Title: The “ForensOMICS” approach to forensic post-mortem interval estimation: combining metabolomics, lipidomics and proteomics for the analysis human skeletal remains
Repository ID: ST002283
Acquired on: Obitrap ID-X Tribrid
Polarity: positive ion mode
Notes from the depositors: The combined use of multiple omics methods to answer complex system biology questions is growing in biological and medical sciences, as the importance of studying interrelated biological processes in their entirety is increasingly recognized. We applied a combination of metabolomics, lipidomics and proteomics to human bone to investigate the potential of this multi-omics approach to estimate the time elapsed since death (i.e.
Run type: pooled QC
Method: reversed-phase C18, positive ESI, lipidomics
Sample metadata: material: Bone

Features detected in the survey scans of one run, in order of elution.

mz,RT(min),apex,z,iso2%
753.9725,2.87,7.6e5,-,-
628.4632,2.87,7.6e5,-,-
568.4779,2.87,7.5e5,-,-
783.5622,2.87,7.5e5,2,-
794.0368,2.87,7.5e5,2,-
776.5721,2.87,7.4e5,-,-
687.9336,2.87,7.3e5,2,-
523.3353,2.87,7.0e5,-,-
537.6765,2.87,6.9e5,-,-
509.6988,2.87,6.9e5,-,-
598.0852,2.87,6.9e5,-,-
541.4504,2.87,6.8e5,-,-
772.5247,2.87,6.7e5,-,-
672.5253,2.87,6.7e5,-,-
775.4840,2.87,6.6e5,-,-
612.4269,2.87,6.6e5,-,-
717.5215,2.87,6.4e5,2,-
447.3477,2.87,6.3e5,-,-
583.7449,2.87,6.2e5,-,-
820.5982,2.87,6.1e5,-,-
658.4748,2.87,6.0e5,-,-
552.6859,2.87,6.0e5,-,-
967.6635,2.87,5.9e5,-,-
819.5108,2.87,5.9e5,2,-
524.4517,2.87,5.8e5,-,-
567.3614,2.87,5.6e5,-,-
505.3499,2.87,5.4e5,-,-
493.4520,2.87,5.3e5,-,-
564.3587,2.87,5.3e5,-,-
526.3949,2.87,5.2e5,-,-
931.6356,2.87,5.1e5,-,-
620.4374,2.87,5.0e5,-,-
638.5350,2.87,5.0e5,-,-
678.5300,2.88,2.0e6,1,14
810.5357,2.88,1.0e6,1,-
504.3678,2.90,5.9e5,3,-
727.0250,2.95,1.8e6,-,-
385.3796,2.95,5.6e5,1,-
408.3089,2.97,5.4e5,-,-
371.1019,3.00,2.2e6,1,19
964.7130,3.00,1.2e6,-,-
717.5220,3.00,1.2e6,1,-
1140.8172,3.00,9.9e5,-,-
923.6371,3.00,8.9e5,-,-
866.5980,3.00,7.7e5,-,-
593.1575,3.00,7.2e5,-,-
727.5259,3.00,6.6e5,-,-
739.5362,3.00,6.5e5,2,-
597.7509,3.00,6.5e5,-,-
508.3760,3.00,5.7e5,1,-
1184.8435,3.02,1.0e6,1,-
568.7346,3.02,5.5e5,-,-
611.1678,3.02,5.3e5,-,-
1036.7697,3.03,2.2e6,1,-
948.7180,3.03,2.1e6,1,-
556.4417,3.03,2.1e6,1,-
860.6653,3.03,2.0e6,1,18
904.6915,3.03,2.0e6,-,-
746.5620,3.03,1.9e6,-,-
1080.7963,3.03,1.9e6,1,-
880.1127,3.03,1.8e6,1,-
822.0714,3.03,1.6e6,-,-
836.5878,3.03,1.6e6,1,-
844.0836,3.03,1.6e6,1,-
1124.8225,3.03,1.6e6,1,-
673.4959,3.03,1.5e6,2,-
901.6245,3.03,1.5e6,2,-
816.6396,3.03,1.3e6,1,-
728.4945,3.03,1.3e6,1,-
466.4104,3.03,1.3e6,-,-
571.4598,3.03,1.2e6,1,-
993.7471,3.03,1.2e6,-,-
1052.7645,3.03,1.1e6,-,-
772.6138,3.03,1.1e6,1,18
1169.8524,3.03,1.1e6,-,-
695.5097,3.03,1.1e6,2,-
728.5876,3.03,1.1e6,-,-
924.1390,3.03,1.1e6,-,-
790.5884,3.03,1.1e6,-,-
510.4363,3.03,1.1e6,-,-
615.4864,3.03,1.0e6,-,-
476.3066,3.03,1.0e6,-,-
367.3325,3.03,1.0e6,-,-
432.2806,3.03,9.7e5,-,-
887.6087,3.03,9.3e5,2,-
684.5618,3.03,9.2e5,1,-
643.4059,3.03,8.8e5,-,-
1096.7909,3.03,8.6e5,1,-
378.3585,3.03,8.4e5,-,-
408.3688,3.03,8.3e5,-,-
709.4453,3.03,8.3e5,2,-
815.0767,3.03,8.2e5,-,-
945.6506,3.03,8.0e5,2,-
718.0242,3.03,7.9e5,-,-
483.3767,3.03,7.9e5,1,-
880.6137,3.03,7.9e5,-,-
540.4468,3.03,7.8e5,-,-
776.5719,3.03,7.7e5,-,-
1128.6636,3.03,7.7e5,1,-
583.4099,3.03,7.3e5,-,-
628.4991,3.03,6.6e5,-,-
393.2082,3.03,6.5e5,-,-
584.4735,3.03,6.5e5,-,-
909.6213,3.03,6.4e5,-,-
612.7607,3.03,6.3e5,-,-
538.0108,3.03,6.1e5,-,-
684.4726,3.03,6.1e5,-,-
793.5646,3.03,6.0e5,-,-
841.5230,3.03,5.8e5,2,-
753.9723,3.03,5.7e5,2,-
672.5263,3.03,5.6e5,-,-
594.9463,3.03,5.6e5,-,-
820.5977,3.03,5.6e5,-,-
837.0898,3.03,5.5e5,2,-
554.4625,3.03,5.4e5,-,-
411.3737,3.03,5.4e5,1,-
436.3998,3.03,5.3e5,-,-
596.3772,3.03,5.2e5,3,-
705.9849,3.03,5.2e5,-,-
1141.8210,3.03,5.0e5,-,-
640.5363,3.03,5.0e5,-,-
744.5828,3.07,2.2e6,1,-
510.3919,3.08,1.9e6,-,-
408.3089,3.12,1.4e6,1,-
545.5039,3.12,1.2e6,1,-
617.4736,3.12,9.3e5,-,-
462.3946,3.12,6.5e5,-,-
511.3953,3.12,6.0e5,-,-
797.4974,3.12,5.8e5,-,-
749.5386,3.12,5.6e5,-,-
393.3482,3.12,5.0e5,-,-
700.5566,3.13,1.7e6,1,-
466.3293,3.13,1.3e6,1,-
814.5748,3.13,1.2e6,-,-
1052.7649,3.13,9.8e5,-,-
705.5124,3.13,7.8e5,1,-
358.3106,3.13,6.7e5,1,-
379.2826,3.15,8.5e5,-,-
495.3660,3.15,6.4e5,-,-
639.9456,3.15,6.1e5,-,-
399.3086,3.15,6.0e5,-,-
663.4651,3.16,6.2e5,-,-
518.4049,3.17,7.4e5,1,-
523.3604,3.18,2.1e6,-,-
521.3813,3.18,8.4e5,1,-
679.4387,3.18,5.3e5,-,-
545.3419,3.18,5.3e5,-,-
594.9460,3.20,9.8e5,-,-
744.5157,3.22,2.0e6,-,-
544.4205,3.22,1.5e6,-,-
452.5193,3.22,1.5e6,-,-
572.4531,3.22,6.5e5,1,-
753.4711,3.23,6.7e5,-,-
904.6915,3.25,2.2e6,1,-
879.6103,3.25,2.2e6,-,-
575.4127,3.25,2.0e6,1,-
843.5843,3.25,2.0e6,2,-
1008.7375,3.25,1.9e6,1,36
1096.7913,3.25,1.8e6,1,-
963.5936,3.25,1.8e6,1,19
860.6650,3.25,1.8e6,-,-
997.6974,3.25,1.7e6,1,-
473.3453,3.25,1.7e6,-,-
1052.7643,3.25,1.7e6,1,-
656.5308,3.25,1.6e6,1,-
1140.8169,3.25,1.6e6,1,-
533.5040,3.25,1.6e6,1,-
816.6395,3.25,1.5e6,-,-
1184.8424,3.25,1.5e6,1,-
517.3711,3.25,1.5e6,-,-
964.7124,3.25,1.5e6,1,-
384.3267,3.25,1.5e6,1,-
688.5203,3.25,1.5e6,1,-
619.4388,3.25,1.4e6,1,-
612.5044,3.25,1.4e6,1,-
772.6134,3.25,1.4e6,1,-
429.3189,3.25,1.4e6,-,-
920.6867,3.25,1.3e6,-,-
901.6240,3.25,1.3e6,2,-
834.6132,3.25,1.3e6,-,-
1041.7243,3.25,1.2e6,-,-
1145.7614,3.25,1.2e6,-,-
865.5959,3.25,1.2e6,-,-
858.6007,3.25,1.2e6,-,-
945.6508,3.25,1.1e6,2,-
732.5459,3.25,1.1e6,-,-
1101.7381,3.25,1.1e6,-,-
615.4860,3.25,1.1e6,-,-
399.3086,3.25,1.1e6,-,-
923.6365,3.25,1.1e6,2,-
790.5881,3.25,1.1e6,1,-
728.5877,3.25,1.1e6,-,-
393.2102,3.25,1.0e6,-,-
772.0230,3.25,1.0e6,-,-
822.5725,3.25,9.8e5,-,-
796.5133,3.25,9.1e5,-,-
437.2360,3.25,9.0e5,-,-
1013.6910,3.25,9.0e5,-,-
661.4868,3.25,8.9e5,-,-
967.6618,3.25,8.7e5,2,-
731.4600,3.25,8.4e5,2,-
645.4956,3.25,8.4e5,-,-
887.6100,3.25,8.4e5,2,-
776.5717,3.25,8.3e5,-,-
750.0108,3.25,8.3e5,2,-
509.3832,3.25,8.1e5,-,-
540.4469,3.25,8.0e5,-,-
1001.7237,3.25,8.0e5,-,-
820.5980,3.25,7.9e5,-,-
683.9715,3.25,7.5e5,2,-
708.4624,3.25,7.4e5,-,-
794.5392,3.25,7.3e5,-,-
969.6664,3.25,7.2e5,-,-
795.5433,3.25,7.2e5,-,-
989.6801,3.25,7.2e5,1,-
672.4898,3.25,7.1e5,-,-
953.6711,3.25,7.1e5,-,-
601.4707,3.25,7.0e5,-,-
817.5788,3.25,7.0e5,1,-
752.9903,3.25,6.9e5,-,-
684.5626,3.25,6.8e5,-,-
775.4866,3.25,6.7e5,2,-
705.9852,3.25,6.7e5,2,-
733.4841,3.25,6.7e5,-,-
793.5650,3.25,6.5e5,-,-
665.9208,3.25,6.4e5,-,-
854.6335,3.25,6.4e5,-,-
1015.7005,3.25,6.3e5,-,-
975.7100,3.25,6.2e5,-,-
859.5908,3.25,6.2e5,1,-
1189.7881,3.25,6.0e5,-,-
833.5728,3.25,5.7e5,-,-
909.6205,3.25,5.6e5,2,-
878.6388,3.25,5.5e5,-,-
640.5367,3.25,5.5e5,-,-
545.4237,3.25,5.3e5,-,-
728.4997,3.25,5.3e5,-,-
687.4804,3.25,5.1e5,-,-
675.5167,3.25,5.0e5,-,-
385.2930,3.25,5.0e5,-,-
671.4871,3.25,5.0e5,-,-
820.0115,3.25,5.0e5,-,-
561.4125,3.26,1.0e6,1,-
501.3553,3.26,7.6e5,-,-
635.4852,3.26,6.8e5,1,-
391.3424,3.26,5.0e5,-,-
665.4602,3.31,1.7e6,1,-
631.4537,3.31,1.3e6,1,-
503.3710,3.31,1.0e6,1,-
613.4428,3.31,8.3e5,1,-
611.4254,3.31,8.2e5,1,-
759.4997,3.31,6.3e5,-,-
519.3654,3.31,5.8e5,-,-
633.4682,3.31,5.1e5,1,-
692.5148,3.32,2.2e6,1,-
715.4366,3.32,7.6e5,1,-
509.3171,3.32,6.5e5,-,-
663.4801,3.32,5.5e5,-,-
563.4279,3.33,7.9e5,1,-
686.5561,3.35,1.8e6,1,-
688.4984,3.35,1.5e6,-,-
584.4880,3.35,8.5e5,1,-
707.5050,3.35,6.7e5,-,-
626.4987,3.35,6.6e5,-,-
563.7373,3.35,5.9e5,-,-
715.5172,3.35,5.9e5,-,-
463.3786,3.35,5.5e5,-,-
487.3320,3.35,5.4e5,-,-
1041.7247,3.36,1.7e6,1,26
997.6976,3.36,1.2e6,1,-
632.4860,3.36,9.8e5,-,-
507.3657,3.36,9.3e5,-,-
660.5408,3.36,8.7e5,-,-
691.4756,3.36,8.4e5,-,-
568.4782,3.36,7.6e5,1,-
368.3165,3.36,7.4e5,-,-
719.4698,3.36,6.4e5,1,-
1141.8203,3.36,6.4e5,-,-
716.5255,3.36,5.0e5,-,-
714.5141,3.38,6.3e5,-,-
677.5210,3.38,5.1e5,1,-
582.5453,3.38,1.9e6,1,-
502.4105,3.38,7.2e5,1,-
592.4933,3.39,1.4e6,1,-
610.5036,3.39,1.1e6,1,-
688.5706,3.39,9.5e5,1,-
687.4324,3.39,5.8e5,-,-
722.5789,3.39,5.4e5,1,-
655.5617,3.39,5.1e5,-,-
530.4413,3.40,1.0e6,1,-
686.5193,3.41,6.2e5,-,-
612.5190,3.42,1.2e6,1,14
950.7240,3.43,5.8e5,-,-
549.4517,3.44,6.1e5,-,-
714.5872,3.46,1.5e6,1,17
556.4569,3.47,1.7e6,1,7
638.5350,3.47,1.5e6,1,-
528.4263,3.47,9.3e5,-,-
484.3802,3.49,5.3e5,-,-
949.7212,3.50,1.5e6,-,-
533.3814,3.50,8.1e5,-,-
534.3861,3.50,6.6e5,-,-
563.0682,3.53,1.5e6,-,-
592.4192,3.53,1.2e6,-,-
636.4460,3.53,9.2e5,-,-
524.3740,3.53,6.2e5,3,-
538.0104,3.53,5.0e5,-,-
445.1202,3.54,1.8e6,-,-
446.1208,3.54,8.5e5,-,-
461.3635,3.54,8.5e5,-,-
575.4666,3.54,8.4e5,-,-
522.2039,3.54,8.2e5,1,20
539.0493,3.54,7.7e5,-,-
519.7111,3.54,6.6e5,-,-
736.5941,3.54,6.5e5,1,-
550.2353,3.54,5.9e5,1,31
830.6334,3.54,5.1e5,1,-
549.0620,3.54,4.9e5,-,-
519.3769,3.59,1.1e6,-,-
553.7247,3.59,9.4e5,-,-
578.0783,3.60,8.9e5,3,-
607.4290,3.60,7.8e5,-,-
583.0755,3.60,6.4e5,-,-
700.5348,3.60,1.1e6,-,-
672.5027,3.63,9.2e5,-,-
592.7536,3.63,8.5e5,-,-
856.6491,3.63,8.2e5,1,-
701.5384,3.63,5.1e5,-,-
568.7344,3.65,6.0e5,-,-
513.3870,3.66,1.2e6,-,-
491.3743,3.66,9.2e5,-,-
726.5522,3.66,5.2e5,1,-
652.4783,3.68,5.3e5,-,-
622.1044,3.69,6.6e5,-,-
680.5095,3.69,5.5e5,-,-
557.9146,3.72,1.2e6,-,-
548.7276,3.72,9.8e5,-,-
535.9017,3.72,9.6e5,-,-
539.3839,3.72,5.5e5,-,-
391.2849,3.73,1.6e6,1,-
563.4026,3.73,1.2e6,-,-
375.3475,3.73,1.2e6,-,-
962.6702,3.73,1.0e6,1,-
607.0945,3.73,9.9e5,1,-
519.0425,3.73,8.8e5,-,-
668.5454,3.73,8.1e5,-,-
643.4051,3.73,7.9e5,2,-
583.4098,3.73,6.4e5,-,-
420.4053,3.73,6.0e5,-,-
638.5350,3.74,1.3e6,-,-
934.6389,3.75,1.9e6,1,28
612.5190,3.75,1.5e6,1,-
698.5197,3.75,8.9e5,1,-
381.2983,3.76,1.5e6,-,-
413.2667,3.76,1.3e6,-,-
939.5944,3.76,1.0e6,1,-
774.5628,3.76,7.0e5,1,-
640.5138,3.76,6.7e5,-,-
854.6333,3.76,5.6e5,1,-
686.4497,3.78,2.3e6,-,-
752.4885,3.78,2.2e6,2,-
708.4626,3.78,2.1e6,-,-
730.4762,3.78,2.1e6,2,-
360.3244,3.78,1.9e6,1,-
487.3610,3.78,1.8e6,1,-
774.5022,3.78,1.8e6,2,-
531.3868,3.78,1.7e6,1,-
716.4596,3.78,1.6e6,2,-
797.0167,3.78,1.5e6,-,-
738.4721,3.78,1.4e6,2,-
694.4464,3.78,1.4e6,2,-
777.5724,3.78,1.4e6,-,-
575.4129,3.78,1.3e6,-,-
760.4845,3.78,1.3e6,2,-
473.3453,3.78,1.3e6,-,-
818.5284,3.78,1.2e6,2,-
619.4390,3.78,1.2e6,1,-
841.0420,3.78,1.1e6,-,-
429.3190,3.78,1.1e6,-,-
862.5542,3.78,1.1e6,-,-
782.4969,3.78,1.1e6,2,-
517.3711,3.78,9.2e5,-,-
805.0117,3.78,9.0e5,-,-
663.4644,3.78,8.1e5,1,-
885.0686,3.78,8.0e5,-,-
561.3973,3.78,7.9e5,-,-
605.4218,3.78,7.7e5,-,-
1013.6914,3.78,6.9e5,1,66
969.6657,3.78,6.7e5,-,-
789.5112,3.78,5.9e5,-,-
707.4926,3.78,5.8e5,-,-
839.5651,3.78,5.7e5,-,-
1101.7452,3.78,5.1e5,-,-
549.4513,3.79,2.1e6,1,-
443.3348,3.79,1.8e6,-,-
399.3087,3.79,1.2e6,-,-
584.4880,3.79,1.2e6,1,-
703.4749,3.79,9.7e5,1,28
393.2101,3.79,7.3e5,-,-
643.4541,3.79,6.6e5,-,-
